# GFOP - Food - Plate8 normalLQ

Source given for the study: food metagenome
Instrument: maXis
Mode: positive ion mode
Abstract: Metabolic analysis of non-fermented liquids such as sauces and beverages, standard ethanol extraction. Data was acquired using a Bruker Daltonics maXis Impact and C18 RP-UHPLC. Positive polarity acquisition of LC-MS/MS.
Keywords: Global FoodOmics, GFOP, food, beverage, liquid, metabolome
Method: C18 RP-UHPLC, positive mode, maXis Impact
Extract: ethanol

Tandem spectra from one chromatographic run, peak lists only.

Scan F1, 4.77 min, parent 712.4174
{87.0429:6,89.0594:52,101.0593:9,115.0751:3,131.0689:7,133.0843:100,134.0864:5,145.0826:11,146.0910:4,175.0931:5,177.1109:40,195.1212:3,221.1371:6,283.1696:4,327.1998:3,481.2570:4,569.3042:3}

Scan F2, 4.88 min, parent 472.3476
{89.0601:77,133.0824:16,147.1004:100,205.1463:15}

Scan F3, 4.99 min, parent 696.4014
{77.0062:3,89.0592:5,103.0213:5,117.0914:3,121.0329:3,133.0852:17,145.0681:30,147.0472:100,148.0424:10,165.0522:3,169.0343:8,177.1115:4,189.0930:10,191.0740:25,191.1188:5,192.0731:5,233.1199:4,235.0973:5,453.2488:17,454.2521:6}

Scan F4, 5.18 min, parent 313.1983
{149.0589:4,271.1491:10,272.1479:2,313.1979:100}

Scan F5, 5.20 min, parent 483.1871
{147.0456:1,225.0357:1,226.0392:1,227.0409:2,333.1004:1,465.1831:1,483.1879:100}

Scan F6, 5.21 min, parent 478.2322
{77.0054:4,89.0601:5,95.0152:5,133.0849:7,145.0674:30,146.0719:4,147.0457:35,148.0507:5,151.0234:11,169.0358:14,175.0641:5,177.0367:6,189.0934:49,190.0982:7,191.0760:4,193.0707:35,194.0695:4,195.0513:41,196.0503:8,207.0316:13,225.0438:100,226.0432:19,227.0373:8,249.0811:5,251.0603:8,263.1132:6,277.1471:8,351.1647:4}

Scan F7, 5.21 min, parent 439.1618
{89.0586:1,95.0127:1,103.0256:1,121.0329:2,140.0295:2,145.0692:4,147.0458:5,149.0416:1,169.0358:3,171.0083:1,189.0931:1,191.0754:2,192.9766:1,193.0700:2,195.0530:3,196.0505:1,209.0129:1,217.1030:1,225.0424:3,227.0228:11,228.0231:2,229.0027:7,235.0266:1,247.0196:1,253.0343:4,273.1145:4,437.2409:1,439.1607:100}

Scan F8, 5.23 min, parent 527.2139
{89.0604:1,145.0680:1,147.0473:1,147.1020:1,227.0408:2,509.2038:1,527.2136:100}

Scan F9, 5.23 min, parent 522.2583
{77.0067:5,89.0591:4,95.0159:6,103.0217:4,121.0319:6,133.0867:6,145.0679:67,146.0694:7,147.0463:47,148.0489:5,151.0231:5,169.0340:12,175.0608:7,177.0399:6,189.0941:27,191.0730:10,193.0710:22,195.0502:33,196.0514:5,207.0324:10,225.0426:100,226.0428:21,227.0414:11,233.1198:13,249.0782:10,251.0585:20,252.0583:5,321.1730:9}

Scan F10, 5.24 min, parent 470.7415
{77.0074:9,89.0603:13,95.0143:8,133.0844:16,140.0298:19,145.0685:36,146.0715:11,147.0467:65,177.0382:12,189.0953:22,191.0726:12,195.0471:13,209.0149:11,210.9891:7,225.0434:100,226.0396:16,227.0230:89,228.0227:21,229.0013:31,230.0034:7,247.0110:10,253.0364:26,261.1287:9,297.0647:7,305.1572:12,393.2101:7,419.2324:7,467.2255:11}

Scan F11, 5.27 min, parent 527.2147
{89.0610:2,133.0857:4,145.0689:3,147.0480:7,147.1025:3,195.0506:6,207.0304:3,225.0431:43,226.0441:6,227.0217:4,249.0789:2,251.0585:8,494.2091:2,495.2304:2,495.7359:2,527.2131:100}

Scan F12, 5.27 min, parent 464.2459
{140.0300:6,145.0691:8,147.0465:9,156.1383:100,157.1419:6,189.0933:10,195.0498:4,207.0311:3,225.0427:41,226.0441:12,227.0240:9,229.0009:4,310.1866:11}

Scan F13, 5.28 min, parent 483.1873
{77.0061:1,89.0611:1,95.0148:1,121.0313:1,140.0309:2,145.0685:2,147.0466:4,148.0506:1,189.0940:2,195.0512:1,209.0133:1,210.9894:1,225.0444:1,226.0439:1,227.0259:4,228.0297:1,229.0011:2,235.0262:1,247.0136:1,253.0375:2,255.0177:1,317.1378:5,318.1403:1,465.1756:1,483.1873:100}

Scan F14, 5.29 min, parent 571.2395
{89.0609:1,133.0856:2,145.0683:1,147.0483:1,148.0489:1,195.0557:1,225.0443:1,227.0404:2,253.0531:1,371.2171:1,553.2325:1,571.2398:100}

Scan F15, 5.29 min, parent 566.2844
{89.0587:4,121.0314:5,133.0862:8,145.0677:41,146.0683:4,147.0468:81,148.0496:8,165.0592:5,169.0352:9,175.0593:5,177.0394:10,189.0934:25,191.0738:10,193.0719:11,195.0500:37,196.0499:10,197.0480:5,207.0303:7,221.0662:7,225.0430:100,226.0428:23,227.0412:13,235.1038:4,249.0802:13,251.0582:32,252.0601:6,295.0826:7,365.1986:9}

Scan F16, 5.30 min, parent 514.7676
{89.0608:19,133.0856:16,140.0302:42,145.0683:23,146.0728:7,147.0473:69,148.0502:9,177.1131:8,189.0924:14,191.0738:11,195.0505:20,207.0318:8,209.0117:11,210.9910:11,225.0434:100,226.0421:16,227.0218:81,228.0250:16,229.0026:30,230.0046:8,235.0275:7,247.0124:9,251.0601:8,253.0370:22,254.0404:8,255.0532:10,349.1817:12,393.2086:10}

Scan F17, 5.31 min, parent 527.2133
{140.0302:1,145.0679:1,147.0485:1,225.0430:1,226.0439:1,227.0396:3,228.0408:1,361.1647:3,362.1679:1,509.2081:1,527.2133:100}

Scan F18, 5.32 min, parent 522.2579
{145.0675:26,147.0472:17,189.0934:9,207.0327:8,225.0427:100,226.0431:21,227.0387:11,233.1203:4,249.0782:13,251.0583:17,252.0591:4,295.0847:6}

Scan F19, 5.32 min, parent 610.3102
{77.0063:7,89.0602:5,95.0159:5,121.0320:5,133.0858:10,145.0678:32,147.0470:94,148.0496:10,165.0575:6,169.0334:5,177.0400:12,189.0936:17,191.0736:23,193.0708:10,195.0502:52,196.0504:8,207.0312:8,221.0653:14,225.0427:100,226.0426:19,227.0395:11,249.0787:18,250.0793:5,251.0585:44,252.0584:9,253.0580:5,295.0843:11,409.2230:8}

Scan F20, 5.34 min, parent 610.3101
{89.0599:8,95.0161:5,121.0328:5,133.0857:9,145.0682:25,147.0474:86,148.0483:10,165.0556:6,169.0370:7,177.0393:12,189.0948:13,191.0744:16,193.0716:11,195.0494:50,196.0502:7,197.0485:5,207.0320:10,221.0652:10,225.0423:100,226.0428:21,227.0359:12,235.1013:4,249.0789:16,251.0585:35,252.0569:8,265.0909:5,295.0846:9,409.2252:5}

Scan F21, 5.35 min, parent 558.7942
{89.0607:24,121.0319:9,133.0858:45,140.0300:55,141.0284:8,145.0686:25,147.0471:72,148.0461:10,162.0427:10,169.0343:8,177.1124:21,189.0946:17,191.0722:17,195.0516:27,209.0123:10,210.9931:9,221.0671:9,225.0428:49,227.0222:100,228.0212:16,229.0008:25,237.0055:9,247.0129:12,251.0575:14,253.0392:27,255.0517:11,349.1839:8,481.2590:9}

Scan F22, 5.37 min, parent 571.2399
{133.0856:1,140.0298:1,145.0687:1,147.0477:2,202.1087:1,225.0429:2,226.0440:1,227.0391:5,228.0412:1,251.0761:1,253.0545:1,405.1906:2,553.2296:1,571.2398:100}

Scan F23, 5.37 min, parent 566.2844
{95.0158:3,133.0861:3,145.0679:17,147.0470:26,189.0935:8,191.0734:4,195.0503:3,207.0320:9,225.0427:100,226.0434:21,227.0387:11,249.0792:15,250.0789:4,251.0581:33,252.0589:8,253.0551:3,295.0849:7,563.3410:3}

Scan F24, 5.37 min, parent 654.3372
{89.0603:8,95.0163:6,133.0851:10,145.0681:18,147.0473:81,148.0490:7,165.0581:4,169.0338:6,177.0401:12,177.1104:4,189.0939:16,191.0730:22,193.0707:8,195.0500:53,196.0529:9,207.0336:8,221.0654:12,225.0422:100,226.0427:18,227.0355:11,235.0984:5,249.0802:20,251.0581:37,252.0602:11,253.0557:5,265.0880:4,295.0860:9,453.2508:6}

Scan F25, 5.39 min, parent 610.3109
{133.0862:3,145.0676:12,147.0473:33,148.0482:3,189.0943:6,191.0733:7,207.0322:9,225.0427:100,226.0430:20,227.0394:11,249.0791:22,250.0803:5,251.0586:40,252.0590:9,253.0561:4,295.0844:13}

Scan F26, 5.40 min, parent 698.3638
{89.0602:8,133.0860:17,145.0669:22,147.0470:86,148.0484:7,177.0399:12,177.1099:5,189.0934:13,191.0737:26,193.0707:11,195.0496:56,196.0496:9,207.0344:6,221.0657:17,225.0423:100,226.0433:22,227.0382:12,235.0992:8,249.0783:24,250.0778:5,251.0585:48,252.0598:11,253.0543:7,265.0918:10,295.0840:19,296.0871:6,497.2745:8,698.3615:6}

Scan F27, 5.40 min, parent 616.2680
{140.0295:2,147.0483:3,225.0432:2,227.0397:4,228.0402:2,254.0560:1,449.2171:2,540.0056:3,616.2675:100}

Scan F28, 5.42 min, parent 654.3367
{89.0606:3,133.0863:5,145.0673:11,147.0473:38,148.0491:4,189.0947:6,191.0739:9,207.0327:10,225.0429:100,226.0434:21,227.0392:11,249.0789:24,250.0807:7,251.0588:46,252.0591:10,253.0567:5,295.0852:17,296.0865:3}

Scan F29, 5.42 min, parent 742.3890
{89.0611:13,133.0853:21,145.0672:20,147.0468:75,148.0496:7,169.0358:7,177.0394:11,177.1125:10,189.0939:15,191.0736:31,193.0711:8,195.0506:53,196.0508:11,207.0323:8,221.0662:21,225.0424:100,226.0426:19,227.0389:10,235.0988:10,249.0802:25,250.0798:8,251.0578:52,252.0596:11,253.0533:8,265.0914:10,295.0866:18,541.3058:10,742.3906:14}

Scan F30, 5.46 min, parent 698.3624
{89.0604:4,133.0856:8,145.0673:11,147.0470:38,148.0488:4,177.1118:3,189.0941:6,191.0731:12,207.0323:8,225.0429:100,226.0435:22,227.0395:10,235.0996:4,249.0792:28,250.0791:7,251.0587:51,252.0593:12,253.0559:6,295.0853:20,296.0874:4,645.3173:3}

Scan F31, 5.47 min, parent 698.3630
{89.0601:4,133.0860:8,145.0680:13,147.0473:36,148.0501:3,189.0940:7,191.0739:9,207.0327:8,225.0426:100,226.0433:21,227.0401:9,235.0988:3,249.0792:22,250.0805:5,251.0586:41,252.0592:10,253.0569:4,295.0850:17,296.0856:4}

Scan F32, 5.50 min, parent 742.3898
{89.0602:6,133.0861:13,145.0682:11,147.0472:35,148.0476:4,189.0943:6,191.0735:10,207.0329:8,225.0432:100,226.0428:21,227.0403:13,235.0983:4,249.0789:25,250.0793:5,251.0588:41,252.0606:9,253.0569:6,295.0849:17,296.0852:4,742.3912:4}

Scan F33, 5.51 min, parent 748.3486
{89.0602:5,133.0857:6,145.0695:3,147.0481:11,177.1116:4,191.0759:3,207.0334:7,225.0428:81,226.0421:15,227.0394:13,249.0803:18,250.0786:3,251.0582:36,252.0582:5,253.0558:3,295.0844:8,748.3487:100}

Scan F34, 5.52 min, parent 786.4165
{89.0603:7,133.0853:14,145.0669:10,147.0468:34,148.0493:5,177.1122:8,189.0944:5,191.0720:10,195.0493:3,207.0317:9,225.0429:100,226.0436:23,227.0377:11,235.0988:5,249.0788:28,250.0813:7,251.0583:57,252.0597:11,253.0549:7,295.0851:23,296.0852:5,297.0825:3,339.1115:4,585.3318:4,786.4149:10}

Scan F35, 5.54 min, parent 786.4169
{89.0603:4,133.0856:18,145.0660:10,147.0466:29,177.1128:3,189.0959:8,191.0723:8,192.0767:3,207.0297:7,225.0422:100,226.0439:22,227.0371:12,235.0908:3,249.0779:17,250.0797:9,251.0588:44,252.0574:11,253.0581:4,279.1283:3,295.0868:18,296.0849:5,297.0850:3,339.1134:5,585.3270:4,733.3651:3,783.4855:4,786.4153:9}

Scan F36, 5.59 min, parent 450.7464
{89.0621:3,133.0623:4,133.0871:3,155.1424:4,156.1483:4,207.0332:6,212.2010:100,213.2047:60,214.2102:4,225.0424:73,226.0409:15,227.0311:5,236.1689:7,237.1702:4,448.3665:13}

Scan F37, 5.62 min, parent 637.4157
{89.0611:5,95.0175:4,133.0835:6,145.0683:19,147.0464:13,189.0941:8,191.1124:3,212.2039:4,225.0468:4,321.1759:8,635.3997:3,637.4156:100}

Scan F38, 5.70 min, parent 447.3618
{89.0613:4,133.0658:5,155.1437:5,184.1698:7,212.2008:100,213.2054:14,236.1673:8,445.2782:54,447.3631:9}

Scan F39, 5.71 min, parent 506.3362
{102.0679:69,117.0931:33,124.0814:100,133.0871:84,177.1111:34,184.1716:28,481.2614:44,503.3069:28,503.8054:39}

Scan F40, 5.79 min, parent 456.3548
{73.0663:96,117.0942:16,131.1057:100,132.1094:9,133.0865:29,145.0681:19,147.0494:22,156.1397:31,175.1382:12,177.1133:11,189.0941:11,189.1519:17,202.1075:11,216.1273:11,226.0476:10,247.1925:11,283.0301:26,285.0098:40,287.0156:13,359.1849:9,423.7507:10}

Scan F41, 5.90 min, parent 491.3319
{73.0295:25,80.0553:15,89.0603:20,102.0681:27,103.0751:8,109.0729:6,117.0910:17,124.0807:35,133.0872:41,143.0904:6,146.0947:17,147.0487:6,147.1011:7,157.0999:6,165.0995:9,168.1077:6,175.1338:8,177.1115:15,184.1711:57,233.1739:6,285.0093:9,310.1862:7,313.1989:6,459.2586:6,481.2666:9,488.2957:13,488.7913:16,489.3428:100}

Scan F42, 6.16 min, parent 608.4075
{80.0563:6,89.0613:9,102.0681:25,117.0925:9,124.0813:28,131.0888:3,133.0874:15,145.0703:7,146.0954:22,147.0479:9,157.1033:4,168.1076:8,172.1077:4,175.1351:6,177.1141:8,225.0450:4,281.0532:16,282.0537:5,283.0496:4,299.0639:100,300.0643:33,301.0619:24,302.0611:6,313.2021:3,605.2357:4,605.3645:5}

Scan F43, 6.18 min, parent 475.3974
{236.1696:10,240.2342:100,241.2375:18,475.3967:11}

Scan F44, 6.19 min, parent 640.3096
{89.0606:8,102.0679:6,117.0919:4,124.0822:12,133.0878:19,145.0698:17,146.0948:8,147.0481:30,148.0504:3,168.1079:4,177.1125:7,189.0965:11,191.0766:6,281.0538:18,282.0520:4,299.0648:100,300.0645:31,301.0620:19,323.1028:4,325.0814:4,365.2036:4,637.3979:5,638.4013:3}

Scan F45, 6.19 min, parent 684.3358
{89.0614:4,133.0872:9,145.0687:9,147.0484:36,148.0510:4,177.1145:4,189.0960:6,191.0745:8,281.0530:13,282.0545:4,299.0641:100,300.0649:29,301.0617:16,323.1006:4,325.0802:4,409.2306:3}

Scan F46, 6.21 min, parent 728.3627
{89.0610:5,133.0866:13,145.0690:9,147.0487:35,148.0491:5,177.1134:6,189.0947:5,191.0746:9,281.0540:16,282.0543:4,299.0641:100,300.0648:29,301.0614:14,323.1013:4,325.0830:5,453.2567:4}

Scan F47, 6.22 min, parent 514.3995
{73.0675:44,74.0712:8,80.0562:9,89.0611:58,102.0679:23,117.0922:13,124.0815:24,131.1082:100,133.0863:55,144.0788:8,145.0715:11,146.0956:34,147.0500:11,155.0984:12,168.1053:9,177.1146:23,184.1705:86,185.1765:10,189.1495:31,190.1210:11,190.1552:7,195.1278:8,209.1353:8,221.1384:11,225.0393:8,246.1470:7,299.0636:10,344.9788:8}

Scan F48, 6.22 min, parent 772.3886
{89.0617:5,133.0873:15,145.0691:9,147.0483:31,148.0508:3,177.1134:6,189.0957:5,191.0742:8,235.1008:4,281.0535:16,282.0528:4,299.0641:100,300.0645:27,301.0624:17,323.1025:4,325.0816:5,497.2811:3}

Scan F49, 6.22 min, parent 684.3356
{80.0555:10,89.0613:40,90.0628:6,102.0694:23,124.0808:17,131.0686:6,133.0875:100,134.0877:12,145.0692:12,146.0941:23,147.0473:41,166.0903:6,168.1117:11,173.1169:6,175.0966:8,177.1147:34,190.1221:17,195.0574:6,221.1416:16,281.0531:10,299.0635:85,300.0645:31,301.0602:12,459.2820:7,503.3066:7,622.0328:7,681.4402:18,682.4209:9}

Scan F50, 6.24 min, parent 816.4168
{89.0620:7,133.0866:18,145.0688:7,147.0485:32,148.0495:3,177.1148:8,189.0965:4,191.0739:8,235.1020:3,281.0530:13,282.0525:4,299.0644:100,300.0653:25,301.0614:15,302.0598:3,323.1005:3,325.0808:4,541.3093:5,781.3741:3,816.4158:6}

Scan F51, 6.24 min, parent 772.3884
{89.0612:9,117.0915:3,133.0869:22,145.0681:10,147.0482:33,148.0470:5,177.1131:11,189.0964:6,191.0745:10,235.1021:4,281.0522:19,282.0534:3,298.9975:3,299.0652:100,300.0640:24,301.0627:16,302.0602:3,325.0815:5,769.4755:5,772.3959:3}
